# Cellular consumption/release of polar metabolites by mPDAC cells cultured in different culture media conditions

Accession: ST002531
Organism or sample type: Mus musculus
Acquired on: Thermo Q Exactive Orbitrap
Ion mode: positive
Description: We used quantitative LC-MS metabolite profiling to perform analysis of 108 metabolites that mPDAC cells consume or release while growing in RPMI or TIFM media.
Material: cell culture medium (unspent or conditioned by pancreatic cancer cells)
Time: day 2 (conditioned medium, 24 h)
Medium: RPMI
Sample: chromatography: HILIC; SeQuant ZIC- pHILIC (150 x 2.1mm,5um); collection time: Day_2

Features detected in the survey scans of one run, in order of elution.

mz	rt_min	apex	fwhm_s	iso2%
305.154	8.18	2.4e5	14	-
180.084	8.18	2.0e5	12	-
342.195	8.18	1.7e5	8	-
265.160	8.18	1.5e5	9	-
532.200	8.18	1.4e5	5	-
201.088	8.18	1.3e5	72	-
181.109	8.18	1.3e5	13	-
73.084	8.18	1.2e5	13	-
322.160	8.18	1.0e5	7	-
84.064	8.18	8.4e4	13	-
107.608	8.18	8.2e4	6	-
281.090	8.18	7.9e4	9	-
122.072	8.20	6.1e5	14	-
166.058	8.20	5.1e5	13	-
503.243	8.20	2.8e5	9	-
527.098	8.20	2.2e5	12	-
118.091	8.20	2.2e5	18	-
205.128	8.20	2.0e5	12	-
391.163	8.20	1.6e5	12	-
365.191	8.20	1.6e5	11	-
177.070	8.20	1.5e5	13	-
119.084	8.20	1.5e5	12	-
329.175	8.20	1.5e5	18	-
443.141	8.20	1.3e5	11	-
668.173	8.20	1.3e5	7	-
341.010	8.20	1.1e5	7	-
118.066	8.20	1.0e5	9	-
647.460	8.20	8.8e4	48	-
188.071	8.20	8.0e4	15	-
242.159	8.20	7.9e4	13	-
337.161	8.22	3.7e5	13	-
443.169	8.22	3.5e5	15	-
119.049	8.22	3.2e5	14	-
170.093	8.22	3.2e5	11	-
193.095	8.22	2.6e5	14	-
118.082	8.22	2.2e5	14	-
471.102	8.22	1.6e5	11	-
302.148	8.22	1.5e5	13	-
195.089	8.22	1.5e5	15	-
353.126	8.22	1.2e5	14	-
196.049	8.22	1.1e5	9	-
80.392	8.22	9.8e4	6	-
440.386	8.22	9.6e4	19	-
188.129	8.22	9.3e4	20	-
278.090	8.22	8.6e4	8	-
217.119	8.22	8.4e4	11	-
283.052	8.24	4.8e5	17	-
226.046	8.24	3.0e5	18	-
275.104	8.24	2.5e5	11	-
426.228	8.24	2.4e5	14	-
236.073	8.24	2.4e5	14	-
137.060	8.24	1.1e5	12	-
159.476	8.24	9.2e4	9	-
173.117	8.24	8.3e4	12	-
283.045	8.24	8.1e4	9	-
335.158	8.24	8.0e4	13	-
261.122	8.26	5.3e5	50	-
291.169	8.26	5.0e5	19	-
362.026	8.26	4.2e5	26	-
393.170	8.26	2.5e5	12	-
212.105	8.26	2.0e5	11	-
273.091	8.26	1.8e5	15	-
183.079	8.26	1.8e5	17	-
288.204	8.26	1.7e5	19	-
164.101	8.26	1.6e5	15	-
213.094	8.26	1.5e5	18	-
164.071	8.26	1.5e5	9	-
361.030	8.26	1.4e5	17	-
215.095	8.26	1.2e5	12	-
226.181	8.26	1.1e5	55	-
495.137	8.26	1.1e5	7	-
335.069	8.26	1.1e5	8	-
300.244	8.26	1.0e5	9	-
549.080	8.26	9.2e4	7	-
668.144	8.26	8.2e4	5	-
103.567	8.26	6.4e4	8	-
258.053	8.28	3.3e5	18	-
330.179	8.28	1.2e5	11	-
104.067	8.28	1.1e5	15	-
148.048	8.28	1.0e5	8	-
405.201	8.28	9.4e4	11	-
260.059	8.28	8.4e4	14	-
383.218	8.28	7.1e4	35	-
130.984	8.28	6.9e4	8	-
133.062	8.28	6.2e4	12	-
305.177	8.30	3.7e5	17	-
267.119	8.30	3.4e5	12	-
315.159	8.30	2.6e5	15	-
145.098	8.30	1.8e5	52	-
185.129	8.30	1.4e5	78	-
144.103	8.30	1.2e5	15	-
384.008	8.30	1.2e5	17	-
212.082	8.30	1.1e5	14	-
130.060	8.30	8.4e4	14	-
252.156	8.30	8.2e4	8	-
106.075	8.30	7.2e4	14	-
170.118	8.30	7.0e4	31	-
420.214	8.30	6.3e4	8	-
250.140	8.32	2.0e5	13	-
342.203	8.32	9.6e4	42	-
310.238	8.32	9.0e4	29	-
298.177	8.32	8.7e4	11	-
316.189	8.32	6.9e4	10	-
157.170	8.32	6.7e4	6	-
197.054	8.32	6.4e4	10	-
216.124	8.32	5.4e4	46	-
249.137	8.34	1.0e5	11	-
204.087	8.34	5.6e4	12	-
753.778	8.34	4.4e4	8	-
204.124	8.36	6.3e4	45	-
200.129	8.36	5.8e4	45	-
86.060	8.38	3.4e5	54	-
212.113	8.38	7.4e4	12	-
363.026	8.38	5.8e4	11	-
105.068	8.38	5.6e4	24	-
128.082	8.38	5.0e4	36	-
171.077	8.38	4.7e4	14	-
104.075	8.40	1.3e5	29	-
230.125	8.40	8.2e4	17	-
260.198	8.40	8.0e4	15	-
224.134	8.40	5.7e4	11	-
339.346	8.42	3.8e5	92	-
226.141	8.42	1.2e5	16	-
89.079	8.42	6.3e4	17	-
482.407	8.42	5.3e4	52	-
352.322	8.42	5.1e4	13	-
161.097	8.44	8.1e4	51	-
276.145	8.44	6.9e4	18	-
168.946	8.44	6.7e4	31	-
213.143	8.44	4.7e4	41	-
335.041	8.44	4.7e4	6	-
221.126	8.46	6.4e5	17	-
282.119	8.46	1.3e5	12	-
322.911	8.46	1.1e5	35	-
225.099	8.46	6.5e4	14	-
181.100	8.46	5.5e4	10	-
169.137	8.48	5.7e5	12	-
384.158	8.48	2.3e5	14	-
136.097	8.48	7.6e4	34	-
168.133	8.48	4.4e4	8	-
215.103	8.50	7.3e4	20	-
237.137	8.50	5.6e4	19	-
239.150	8.50	4.5e4	8	-
146.118	8.52	9.6e4	11	-
150.059	8.52	7.1e4	28	-
279.102	8.52	7.1e4	12	-
196.119	8.52	6.8e4	10	-
159.536	8.52	6.6e4	21	-
638.154	8.52	5.5e4	6	-
951.045	8.54	8.5e4	5	-
229.094	8.54	6.4e4	12	-
223.157	8.56	4.1e5	48	-
233.114	8.56	1.4e5	12	-
261.145	8.56	8.2e4	23	-
284.136	8.56	7.8e4	17	-
251.076	8.56	6.5e4	10	-
85.051	8.56	4.4e4	7	-
295.173	8.58	1.9e5	19	-
240.176	8.58	1.4e5	12	-
398.173	8.58	9.6e4	14	-
89.071	8.58	6.3e4	41	-
399.892	8.58	5.0e4	34	-
250.178	8.58	4.4e4	31	-
203.053	8.60	4.3e5	17	-
182.132	8.60	1.3e5	12	-
294.119	8.60	5.9e4	18	-
401.172	8.60	5.5e4	10	-
144.928	8.60	5.1e4	31	-
500.891	8.60	4.3e4	11	-
175.108	8.62	2.2e5	14	-
147.023	8.62	1.1e5	16	-
192.087	8.62	8.9e4	11	-
385.130	8.62	7.4e4	16	-
244.080	8.62	5.8e4	16	-
212.068	8.62	5.2e4	31	-
391.962	8.62	5.0e4	41	-
171.077	8.64	1.3e5	7	-
171.062	8.64	1.1e5	10	-
348.179	8.64	9.4e4	13	-
274.188	8.64	8.9e4	14	-
186.650	8.64	7.6e4	14	-
234.918	8.64	5.6e4	30	-
172.110	8.64	4.3e4	37	-
103.956	8.64	4.3e4	27	-
180.116	8.66	3.3e5	14	-
173.093	8.66	2.2e5	16	-
330.171	8.66	1.5e5	13	-
318.130	8.66	1.5e5	13	-
226.083	8.66	1.4e5	30	-
310.096	8.66	8.0e4	11	-
220.134	8.66	7.5e4	46	-
244.065	8.66	5.3e4	11	-
278.249	8.66	4.4e4	27	-
154.087	8.66	4.4e4	48	-
170.067	8.68	5.2e5	13	-
176.092	8.68	1.3e5	56	-
285.225	8.68	9.2e4	16	-
228.099	8.68	8.9e4	14	-
292.086	8.68	7.5e4	12	-
180.045	8.68	7.4e4	40	-
